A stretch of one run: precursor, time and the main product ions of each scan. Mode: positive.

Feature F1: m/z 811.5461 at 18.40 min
375.1751:100
431.2382:59
487.3021:15
319.1131:5

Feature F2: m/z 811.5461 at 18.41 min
487.2747:100
325.2701:30
431.2572:22
375.2413:14
290.1929:9

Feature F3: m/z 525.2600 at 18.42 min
525.2561:100
469.1222:2
510.2245:1

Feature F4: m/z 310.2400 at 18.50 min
237.0853:100
181.1053:34
292.2481:32
293.2921:32
172.1914:4
155.1803:4

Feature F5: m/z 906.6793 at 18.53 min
889.8025:100
888.9297:18
233.1728:16
407.2335:15
349.3541:14
291.2920:12
465.3822:9
523.3839:7
541.4580:4
581.5563:4
657.5160:4
639.2503:4

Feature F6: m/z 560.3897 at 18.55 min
375.1749:100
431.2377:25
319.1120:13

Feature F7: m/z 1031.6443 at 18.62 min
975.4779:100
976.4285:13
974.5027:10
1015.1710:9
919.4707:5

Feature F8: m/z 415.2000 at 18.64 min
359.0983:100
397.4085:28
281.1855:21
327.1625:12
387.2150:12
401.1804:11
360.1815:9
303.1312:8
343.3474:6
341.1833:5
370.2443:4

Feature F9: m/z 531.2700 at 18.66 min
487.4371:100
431.3205:48
316.2748:7
408.4576:6

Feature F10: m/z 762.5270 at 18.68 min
487.2791:100
431.2031:22
276.2683:11
745.4313:8
375.1414:5

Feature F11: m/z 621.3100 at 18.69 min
621.3152:100
433.1577:43
509.1893:34
271.2078:29
279.1168:26
223.0537:24
453.1266:19
215.1448:16
335.1797:13
147.1180:8
377.0946:7
244.9995:6
159.0815:6
213.1657:5
243.1767:5
193.0428:4
397.0639:4
565.2531:4
321.0320:4
297.1280:3
295.1120:3
241.0639:3

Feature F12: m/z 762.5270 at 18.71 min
487.2370:100
431.1967:23
276.1696:14
375.1925:6
745.6490:5

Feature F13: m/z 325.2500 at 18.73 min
253.1771:100
290.2172:52
294.2228:26
307.3239:22
235.1613:19
289.2408:10
271.1800:10
217.2362:8
253.8360:6

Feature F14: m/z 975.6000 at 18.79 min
488.2875:100
487.3062:72
376.1351:60
489.2869:58
375.1328:47
432.2503:44
431.2279:43
433.2856:20
377.2117:19
319.0666:15
320.1752:6
263.0551:5

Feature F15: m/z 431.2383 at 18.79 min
375.1752:100
319.1119:66
263.0490:14

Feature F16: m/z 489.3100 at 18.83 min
377.1810:100
376.1758:64
375.1649:20
320.1157:19
415.1926:17
433.2487:12
321.1190:10
432.2293:10
118.9147:9
319.1197:8
303.8292:7
194.0260:6
99.8863:6
223.8436:6
222.9155:6
159.0833:6

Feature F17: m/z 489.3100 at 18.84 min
433.2063:100
432.2548:30
377.1523:12
376.1706:7

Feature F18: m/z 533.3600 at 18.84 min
375.1749:100
376.1784:99
432.2415:70
431.2370:43
488.3044:23
487.2986:9
320.1171:5

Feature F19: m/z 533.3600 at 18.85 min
487.3055:100
488.2858:83
431.2677:25
432.2567:19

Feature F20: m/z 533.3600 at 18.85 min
487.3325:100
488.3199:80
431.3019:23
432.2990:19

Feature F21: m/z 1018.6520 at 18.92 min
531.3850:100
532.3470:95

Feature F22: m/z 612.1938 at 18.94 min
279.1166:100
539.1040:59
595.1669:44
223.0536:39
335.1797:30
271.2076:26
483.0411:15
215.1445:13
565.1562:11
407.0086:6
260.9944:6
213.1654:4
243.1758:4
163.0169:4

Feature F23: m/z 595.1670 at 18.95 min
539.1445:100
565.1866:58
335.1916:39
483.0507:18
279.0996:15
509.1232:12
271.2319:11
407.0146:8
388.9864:8
223.0526:5

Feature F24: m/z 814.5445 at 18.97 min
487.3654:100
488.4311:37
431.3133:36
806.4756:36
710.9094:30
751.0377:28
327.2726:26
797.5261:24
489.2745:24
698.5875:21
660.1134:20
375.2454:19
695.9283:19
378.4470:19
777.1674:19
708.5443:18
696.5809:17
514.4883:17
391.3042:17
585.4285:17
705.3820:16
310.3622:16

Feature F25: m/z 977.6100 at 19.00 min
489.3712:100
490.3177:77
488.3944:76
376.2163:62
433.2833:47
377.1831:47
432.2825:39
434.2934:37
487.4144:34
378.1589:27
491.3947:22
375.2949:21
921.6215:19
431.3676:17
320.1129:15
435.4296:12
319.1838:9
321.0803:8
322.1013:6
263.0057:6
379.2128:5
959.6052:5

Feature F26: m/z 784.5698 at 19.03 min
298.2426:100
728.5137:37
766.5059:29
487.2645:12
281.1712:6
263.3018:5

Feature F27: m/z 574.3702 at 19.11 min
375.1731:100
431.2375:87
487.3000:25

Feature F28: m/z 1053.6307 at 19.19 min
1053.6411:100
567.4523:40
995.5701:35
1036.8455:32
509.3826:21
998.6378:20
535.9835:10
941.5026:10
997.6559:8
955.4691:8
934.7271:8
554.6462:8
923.6055:7
584.2051:6
621.2255:5
586.3651:5
874.6094:5
583.3392:4
745.6433:4
549.2003:4

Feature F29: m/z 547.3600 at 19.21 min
487.3086:100
488.3722:42
530.4305:16
432.3073:8
538.7667:8
529.3664:8

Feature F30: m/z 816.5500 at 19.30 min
488.4692:100
330.3497:75
487.4984:59
572.3786:47
799.6671:43
781.8268:38
565.5266:31
418.8157:29
788.3518:28
519.4568:28
784.3779:27
545.5128:24
297.2643:23
735.5205:23
433.3990:23
489.4092:21
404.4978:20
671.6263:19
795.1078:19
718.8730:18
639.8135:16
502.1503:16

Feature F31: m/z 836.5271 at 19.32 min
509.3130:100
350.3053:19
250.1593:13
304.3612:11
651.6339:11
349.2040:10
819.6469:9
707.5599:9
724.2942:7
565.5657:7
466.2825:7
776.1074:7
818.6171:6
760.5115:6
347.3460:6
809.3336:6
690.7041:5
407.4435:5
464.6510:5
429.2046:5
551.3994:5
612.4178:5

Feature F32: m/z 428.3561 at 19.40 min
372.2535:100
341.0703:70
410.4781:43
411.3607:42
371.3488:39
355.2389:38
383.3213:38
318.9767:37
299.3261:34
393.3611:15
368.3382:13
243.1938:12
373.2089:11
392.3927:10
354.3045:10
314.1570:8
358.9829:8
365.3701:8
412.3787:7
352.3722:6
385.2920:6
315.2997:6

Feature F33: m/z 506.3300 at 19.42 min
433.2442:100
489.3075:74
377.1814:47
376.1775:34
432.2404:33
375.1776:9
431.2251:7

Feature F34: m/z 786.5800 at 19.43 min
184.0746:100
375.1754:26
198.1625:19
377.1875:18
253.9987:18
729.5760:18
236.9607:18
265.1978:17
178.1176:17
407.9420:17
269.9064:16
113.8753:16
135.8987:16
766.1458:15
291.9145:15
328.3767:15

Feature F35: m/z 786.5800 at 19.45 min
768.5806:100
299.2404:48
298.2277:37
300.3325:30
767.7866:23
282.2641:20
730.6490:16
489.2906:12
488.3704:11
280.2165:8
487.2904:5
264.3327:5
769.4623:4

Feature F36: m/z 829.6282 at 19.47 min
532.2821:100
531.3591:49
812.6553:7
811.6907:7
804.3448:5

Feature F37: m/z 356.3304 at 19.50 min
286.0124:100
285.0122:42
320.2584:35
268.0007:8
267.0016:5
269.9802:4

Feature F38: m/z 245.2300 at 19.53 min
161.0801:100
175.0892:86
147.0546:76
189.1190:73
133.0183:52
163.1079:48
149.0637:43
217.1349:38
203.1403:34
121.0881:31
135.0577:26
119.0098:22
123.0531:14
105.1116:9
137.1420:9
95.0771:8
177.1646:8
151.1658:7
81.0610:7
107.0774:7

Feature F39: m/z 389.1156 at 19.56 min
333.1393:100
215.0852:45
332.1351:28
375.1600:26
361.2368:21
253.3054:14
196.8710:14

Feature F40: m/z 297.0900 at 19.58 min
281.0749:100
279.2386:91
225.1740:12
261.2612:6
281.7134:5
243.3012:5
169.1554:4

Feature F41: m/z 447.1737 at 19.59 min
391.1105:100
161.0377:85
335.0475:59
447.1729:36
179.0484:35
259.0154:13
241.0642:6

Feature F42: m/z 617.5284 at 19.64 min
320.2595:100
600.2861:18
559.4638:13
525.2222:7
608.7375:5
397.0187:4

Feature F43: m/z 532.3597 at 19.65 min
431.2380:100
375.1751:99
487.3009:46
532.3598:9

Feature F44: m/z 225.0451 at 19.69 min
209.0266:100
207.2485:38
208.1717:11
169.1326:8
155.1768:5
190.1450:4

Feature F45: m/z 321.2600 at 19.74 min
321.2571:100
265.1342:54
303.3029:36
264.1194:19
263.1546:6
275.3072:6
223.1380:4
277.1616:3
191.1994:3
149.1824:3
219.1716:3
304.3044:3
285.2791:2
233.1955:2
123.1191:2
208.9904:2
151.1649:2

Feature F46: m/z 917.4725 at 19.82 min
431.1419:100
899.3405:81
647.4137:24
638.3262:20
375.4634:20
624.6228:19
486.2410:19
861.3964:19
665.5073:17
759.6337:11
900.3866:11
692.3829:11
679.3602:10
711.3966:10
780.7939:8
881.3413:7
879.4894:7
885.1814:7
912.5707:7
302.3354:7
788.4983:7
412.0239:6

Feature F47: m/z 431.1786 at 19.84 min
375.1497:100
335.1834:61
271.2068:22
319.0589:11
279.1088:10
215.1068:7
241.1649:7
243.1765:5

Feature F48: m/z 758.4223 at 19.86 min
431.1580:100
503.1865:22
723.6737:16
281.1187:12
429.1093:8
740.5785:7
741.6702:6
744.9796:6
355.1354:5
341.0791:5

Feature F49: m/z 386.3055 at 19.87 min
369.3111:100
309.2805:83
299.2726:62
368.2137:57
331.0903:52
229.0977:49
341.3079:37
230.1300:31
351.1360:27
298.3396:23
201.2309:21
354.2966:19
340.1905:16
359.2073:15
281.2438:11
323.3589:11
274.0872:10
270.2138:10
350.2900:10
280.2812:9
327.1632:9
313.2619:9

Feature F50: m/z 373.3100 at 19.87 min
357.0699:100
287.0085:39
327.2662:30
269.1335:30
159.8470:20
317.1134:17
355.2633:16
201.8705:14
189.0279:14
186.9698:13
260.0826:13
118.1169:12
125.9168:12

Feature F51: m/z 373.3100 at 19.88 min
357.0859:100
355.2515:39
172.1455:28
217.1529:24
188.1770:14
216.1751:11
356.2777:10
317.1835:9
328.3277:5
329.3344:5
358.2221:5
298.9384:5
313.1655:5
265.2257:4

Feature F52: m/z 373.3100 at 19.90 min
357.1381:100
355.2306:55
217.1000:32
188.1958:31
317.2257:19
172.1544:19
327.2607:17
356.3775:16
216.2682:14
173.1409:8
337.0004:8
202.0995:7
269.1502:6
331.0966:6
265.1817:6
261.2032:5
313.2156:5
148.9614:5
155.0570:4

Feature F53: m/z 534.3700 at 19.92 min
488.3176:100
489.2923:93
432.2551:21
433.2094:17
487.4655:10
431.2845:6

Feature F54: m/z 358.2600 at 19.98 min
116.0538:100
229.9738:24
191.1084:9
341.2689:8
358.2576:7
309.9141:5
104.0403:5
238.0426:5
190.0804:4
266.3315:4
92.0766:4

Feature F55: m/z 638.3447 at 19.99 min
582.2506:100
526.1873:26
581.2471:14
393.0889:8
525.1837:8
394.0932:7

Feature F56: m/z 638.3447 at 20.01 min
582.2421:100
621.3599:14
581.2939:13
583.2703:5

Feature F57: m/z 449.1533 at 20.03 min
393.0894:100
337.0261:54
449.1521:17
197.0589:15
260.9944:13
243.0203:11
179.0483:7

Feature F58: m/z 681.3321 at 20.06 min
195.0596:100
539.2693:32
664.6088:27
622.4328:5

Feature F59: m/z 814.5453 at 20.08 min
797.5443:100
796.3871:57
629.6410:57
774.2985:31
531.3569:29
550.3583:27
487.5163:26
689.3138:26
557.7684:24
779.4000:22
768.0161:22
754.1597:22
721.1140:21
737.5305:20
714.3719:19
431.8565:18
582.6638:18
571.6973:17
659.7526:17
548.6433:17
283.1642:16
756.9680:16

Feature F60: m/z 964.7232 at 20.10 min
947.6560:100
233.0686:16
291.1658:14
407.3880:13
349.3204:12
523.4285:10
465.3743:10
639.4658:6
581.4062:4

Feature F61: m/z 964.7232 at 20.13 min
947.6772:100
291.1619:18
407.3645:16
233.0884:14
465.3772:12
523.4055:10
349.3612:9
946.4552:9
581.4884:8
657.5208:5
889.6665:5

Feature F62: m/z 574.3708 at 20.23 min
487.3228:100
433.2377:61
529.4802:28
557.3921:19
377.1057:19
142.0394:18
431.2667:14
556.3976:14
516.3862:11
518.3737:11
511.5097:7
336.3511:6
291.3100:6
574.3644:5
539.1441:5

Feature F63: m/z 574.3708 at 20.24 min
487.3335:100
433.1302:68
557.3708:36
529.3439:33
142.0471:21
431.2201:18
377.1568:18
530.4444:12
556.3225:11
516.2238:9
539.4449:8
511.4519:8
486.4221:7
291.2023:6
447.4008:6
488.6776:5
538.6299:5
518.3154:5
448.3429:5
292.1790:4
318.3203:4
493.3025:4

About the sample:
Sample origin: Mus musculus
Acquired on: LTQ Orbitrap Velos
Preparation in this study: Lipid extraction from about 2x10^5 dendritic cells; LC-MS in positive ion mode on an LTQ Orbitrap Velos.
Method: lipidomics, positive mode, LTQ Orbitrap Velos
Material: dendritic cells
Treatment: West Nile virus wild type (WNV-NY)
Time: 24 h
Data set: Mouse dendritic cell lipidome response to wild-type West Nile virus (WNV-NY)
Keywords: omics, proteomics, West Nile virus
MassIVE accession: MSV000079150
